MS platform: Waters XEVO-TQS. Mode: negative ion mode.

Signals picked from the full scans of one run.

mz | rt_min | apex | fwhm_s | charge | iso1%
185.080 | 8.48 | 1.4e6 | 42 | - | -
172.020 | 8.48 | 1.3e6 | 13 | - | -
195.772 | 8.48 | 1.3e6 | 24 | - | -
190.586 | 8.52 | 8.8e6 | 37 | - | -
190.458 | 8.52 | 6.8e6 | 24 | - | -
190.394 | 8.52 | 4.9e6 | 21 | - | -
165.170 | 8.52 | 4.0e6 | 58 | - | -
237.257 | 8.52 | 2.3e6 | 34 | - | -
293.017 | 8.52 | 1.9e6 | 45 | - | -
172.148 | 8.52 | 1.8e6 | 21 | - | -
293.209 | 8.52 | 1.7e6 | 13 | - | -
237.385 | 8.52 | 1.6e6 | 21 | - | -
420.983 | 8.52 | 1.4e6 | 21 | - | -
234.888 | 8.52 | 1.3e6 | 34 | - | -
184.888 | 8.52 | 1.1e6 | 34 | - | -
190.650 | 8.56 | 9.4e6 | 37 | - | -
194.748 | 8.56 | 5.5e6 | 26 | - | -
165.234 | 8.56 | 3.5e6 | 47 | - | -
111.070 | 8.56 | 2.3e6 | 40 | - | -
121.122 | 8.56 | 2.3e6 | 58 | - | -
294.745 | 8.56 | 1.9e6 | 21 | - | -
121.314 | 8.56 | 1.6e6 | 37 | - | -
141.161 | 8.56 | 1.5e6 | 50 | - | -
192.187 | 8.56 | 1.4e6 | 18 | - | -
294.937 | 8.56 | 1.4e6 | 45 | - | -
264.785 | 8.61 | 9.7e6 | 11 | - | -
264.593 | 8.61 | 9.7e6 | 11 | - | -
264.657 | 8.61 | 8.9e6 | 13 | - | -
265.169 | 8.61 | 8.8e6 | 11 | - | -
265.105 | 8.61 | 8.7e6 | 21 | - | -
265.041 | 8.61 | 8.7e6 | 13 | - | -
264.529 | 8.61 | 7.4e6 | 16 | - | -
265.233 | 8.61 | 6.1e6 | 21 | - | -
264.465 | 8.61 | 5.2e6 | 21 | - | -
265.297 | 8.61 | 5.1e6 | 21 | - | -
265.361 | 8.61 | 4.7e6 | 24 | - | -
191.418 | 8.61 | 3.1e6 | 32 | - | -
294.873 | 8.61 | 2.5e6 | 13 | - | -
191.482 | 8.61 | 2.3e6 | 24 | - | -
420.727 | 8.61 | 1.9e6 | 18 | - | -
120.994 | 8.61 | 1.7e6 | 26 | - | -
128.165 | 8.61 | 1.5e6 | 42 | - | -
292.697 | 8.61 | 1.3e6 | 61 | - | -
265.425 | 8.65 | 2.0e6 | 34 | - | -
127.781 | 8.65 | 1.9e6 | 32 | - | -
232.647 | 8.70 | 1.9e6 | 40 | - | -
209.152 | 8.70 | 1.8e6 | 29 | - | -
200.894 | 8.70 | 1.4e6 | 26 | - | -
140.713 | 8.70 | 1.4e6 | 74 | - | -
272.851 | 8.70 | 1.2e6 | 42 | - | -
165.042 | 8.74 | 4.9e6 | 40 | - | -
141.033 | 8.74 | 2.0e6 | 21 | - | -
110.942 | 8.74 | 1.8e6 | 37 | - | -
293.337 | 8.74 | 1.7e6 | 37 | - | -
120.674 | 8.74 | 1.6e6 | 47 | - | -
111.262 | 8.74 | 1.5e6 | 42 | - | -
127.909 | 8.74 | 1.4e6 | 16 | - | -
216.835 | 8.74 | 1.4e6 | 53 | - | -
194.299 | 8.74 | 1.2e6 | 66 | - | -
141.225 | 8.78 | 2.6e6 | 32 | - | -
165.298 | 8.78 | 2.5e6 | 53 | - | -
117.025 | 8.78 | 2.2e6 | 50 | - | -
120.866 | 8.78 | 1.9e6 | 42 | - | -
208.576 | 8.78 | 1.6e6 | 58 | - | -
236.361 | 8.78 | 1.5e6 | 16 | - | -
451.134 | 8.78 | 1.2e6 | 18 | - | -
208.768 | 8.83 | 2.6e6 | 26 | - | -
209.088 | 8.83 | 2.2e6 | 34 | - | -
136.936 | 8.83 | 1.7e6 | 29 | - | -
216.771 | 8.83 | 1.6e6 | 32 | - | -
337.060 | 8.83 | 1.3e6 | 26 | - | -
111.198 | 8.87 | 2.3e6 | 42 | - | -
208.896 | 8.87 | 2.2e6 | 21 | - | -
137.000 | 8.87 | 1.9e6 | 37 | - | -
217.155 | 8.87 | 1.7e6 | 47 | - | -
154.734 | 8.92 | 2.2e6 | 126 | - | -
292.889 | 8.92 | 1.9e6 | 66 | - | -
116.769 | 8.92 | 1.8e6 | 66 | - | -
116.704 | 8.96 | 2.0e6 | 16 | - | -
265.425 | 8.96 | 1.7e6 | 13 | - | -
140.777 | 8.96 | 1.3e6 | 45 | - | -
265.617 | 8.96 | 1.2e6 | 21 | - | -
292.633 | 8.96 | 1.2e6 | 26 | - | -
251.213 | 8.96 | 1.2e6 | 21 | - | -
172.980 | 9.00 | 4.0e6 | 74 | - | -
208.832 | 9.00 | 3.3e6 | 34 | - | -
292.569 | 9.00 | 1.7e6 | 26 | - | -
121.250 | 9.00 | 1.5e6 | 32 | - | -
233.096 | 9.00 | 1.4e6 | 34 | - | -
251.085 | 9.00 | 1.0e6 | 26 | - | -
200.958 | 9.00 | 9.7e5 | 18 | - | -
286.999 | 9.00 | 9.7e5 | 18 | - | -
208.960 | 9.05 | 2.3e6 | 29 | - | -
232.519 | 9.05 | 1.5e6 | 45 | - | -
338.917 | 9.05 | 1.5e6 | 40 | - | -
154.414 | 9.05 | 1.5e6 | 45 | - | -
250.957 | 9.05 | 1.4e6 | 40 | - | -
288.984 | 9.05 | 1.4e6 | 16 | - | -
175.285 | 9.05 | 9.5e5 | 11 | - | -
195.068 | 9.09 | 4.7e6 | 18 | - | -
172.660 | 9.09 | 3.2e6 | 47 | - | -
209.024 | 9.09 | 2.6e6 | 21 | - | -
127.973 | 9.09 | 1.9e6 | 40 | - | -
127.909 | 9.09 | 1.6e6 | 24 | - | -
195.580 | 9.09 | 1.1e6 | 21 | - | -
175.157 | 9.09 | 1.1e6 | 16 | - | -
217.027 | 9.09 | 9.3e5 | 24 | - | -
172.532 | 9.14 | 2.8e6 | 26 | - | -
155.118 | 9.14 | 2.4e6 | 21 | - | -
154.606 | 9.14 | 2.2e6 | 37 | - | -
155.182 | 9.14 | 2.1e6 | 26 | - | -
286.935 | 9.14 | 2.1e6 | 21 | - | -
292.761 | 9.14 | 1.7e6 | 47 | - | -
116.512 | 9.14 | 1.7e6 | 29 | - | -
420.791 | 9.14 | 1.3e6 | 18 | - | -
287.127 | 9.14 | 8.9e5 | 37 | - | -
255.758 | 9.14 | 8.8e5 | 18 | - | -
253.069 | 9.18 | 1.3e6 | 18 | - | -
286.743 | 9.18 | 1.3e6 | 32 | - | -
208.512 | 9.18 | 1.1e6 | 24 | - | -
127.717 | 9.18 | 8.5e5 | 24 | - | -
172.596 | 9.22 | 3.6e6 | 26 | - | -
172.852 | 9.22 | 3.3e6 | 63 | - | -
233.031 | 9.22 | 3.3e6 | 13 | - | -
194.427 | 9.22 | 2.8e6 | 34 | - | -
154.862 | 9.22 | 2.6e6 | 32 | - | -
209.216 | 9.22 | 2.2e6 | 26 | - | -
137.128 | 9.22 | 1.9e6 | 42 | - | -
286.551 | 9.22 | 1.5e6 | 11 | - | -
250.765 | 9.22 | 1.3e6 | 32 | - | -
286.807 | 9.22 | 1.1e6 | 40 | - | -
95.320 | 9.27 | 3.4e6 | 26 | - | -
173.236 | 9.27 | 2.2e6 | 29 | - | -
339.173 | 9.27 | 1.5e6 | 29 | - | -
168.947 | 9.27 | 1.5e6 | 32 | - | -
137.064 | 9.27 | 1.4e6 | 21 | - | -
310.813 | 9.27 | 1.2e6 | 63 | - | -
157.039 | 9.27 | 1.0e6 | 21 | - | -
172.404 | 9.31 | 2.1e6 | 29 | - | -
154.926 | 9.35 | 3.0e6 | 29 | - | -
172.468 | 9.35 | 2.8e6 | 45 | - | -
154.990 | 9.35 | 2.4e6 | 55 | - | -
632.412 | 9.35 | 2.3e6 | 11 | - | -
292.825 | 9.35 | 1.2e6 | 32 | - | -
253.326 | 9.35 | 1.1e6 | 34 | - | -
286.615 | 9.35 | 1.0e6 | 16 | - | -
172.340 | 9.35 | 9.9e5 | 32 | - | -
313.950 | 9.35 | 9.1e5 | 21 | - | -
172.724 | 9.40 | 4.2e6 | 37 | - | -
172.916 | 9.40 | 3.9e6 | 63 | - | -
155.246 | 9.40 | 2.0e6 | 63 | - | -
268.818 | 9.40 | 1.1e6 | 45 | - | -
197.308 | 9.44 | 1.8e6 | 58 | - | -
197.244 | 9.44 | 1.6e6 | 24 | - | -
632.604 | 9.44 | 1.3e6 | 18 | - | -
283.798 | 9.44 | 9.6e5 | 26 | - | -
116.448 | 9.44 | 8.8e5 | 21 | - | -
137.192 | 9.49 | 1.6e6 | 26 | - | -
135.655 | 9.49 | 1.2e6 | 40 | - | -
398.707 | 9.49 | 9.7e5 | 24 | - | -
310.749 | 9.53 | 1.0e6 | 29 | - | -
632.668 | 9.53 | 9.6e5 | 21 | - | -
95.128 | 9.57 | 9.1e6 | 79 | - | -
60.107 | 9.57 | 1.6e6 | 26 | - | -
226.822 | 9.57 | 1.0e6 | 34 | - | -
479.043 | 9.62 | 1.3e6 | 21 | - | -
324.641 | 9.62 | 1.0e6 | 13 | - | -
196.668 | 9.66 | 2.2e6 | 13 | - | -
60.171 | 9.66 | 2.0e6 | 16 | - | -
240.906 | 9.66 | 8.3e5 | 21 | - | -
266.705 | 9.71 | 1.1e6 | 34 | - | -
398.835 | 9.75 | 2.4e6 | 24 | - | -
293.337 | 9.75 | 8.1e5 | 21 | - | -
267.218 | 9.79 | 8.1e5 | 34 | - | -
119.393 | 9.79 | 7.2e5 | 26 | - | -
135.783 | 9.84 | 1.6e6 | 32 | - | -
269.074 | 9.88 | 1.9e6 | 29 | - | -
241.226 | 9.88 | 1.1e6 | 18 | - | -
140.521 | 9.88 | 8.7e5 | 21 | - | -
498.759 | 9.93 | 1.7e6 | 16 | - | -
114.720 | 9.93 | 1.4e6 | 42 | - | -
338.725 | 9.93 | 1.2e6 | 26 | - | -
398.579 | 9.93 | 1.2e6 | 24 | - | -
76.433 | 9.93 | 1.2e6 | 16 | - | -
399.091 | 9.97 | 2.2e6 | 32 | - | -
421.240 | 9.97 | 1.7e6 | 26 | - | -
269.010 | 9.97 | 1.6e6 | 21 | - | -
114.656 | 9.97 | 1.1e6 | 21 | - | -
339.301 | 9.97 | 1.0e6 | 24 | - | -
284.502 | 10.01 | 2.5e6 | 13 | - | -
339.429 | 10.01 | 1.6e6 | 18 | - | -
254.542 | 10.01 | 1.5e6 | 16 | - | -
281.045 | 10.01 | 1.4e6 | 42 | - | -
196.668 | 10.01 | 1.3e6 | 21 | - | -
253.133 | 10.01 | 1.1e6 | 16 | - | -
297.178 | 10.01 | 1.1e6 | 21 | - | -
293.081 | 10.06 | 2.1e6 | 37 | - | -
398.707 | 10.06 | 1.8e6 | 18 | - | -
399.027 | 10.06 | 1.7e6 | 45 | - | -
311.326 | 10.06 | 1.6e6 | 18 | - | -
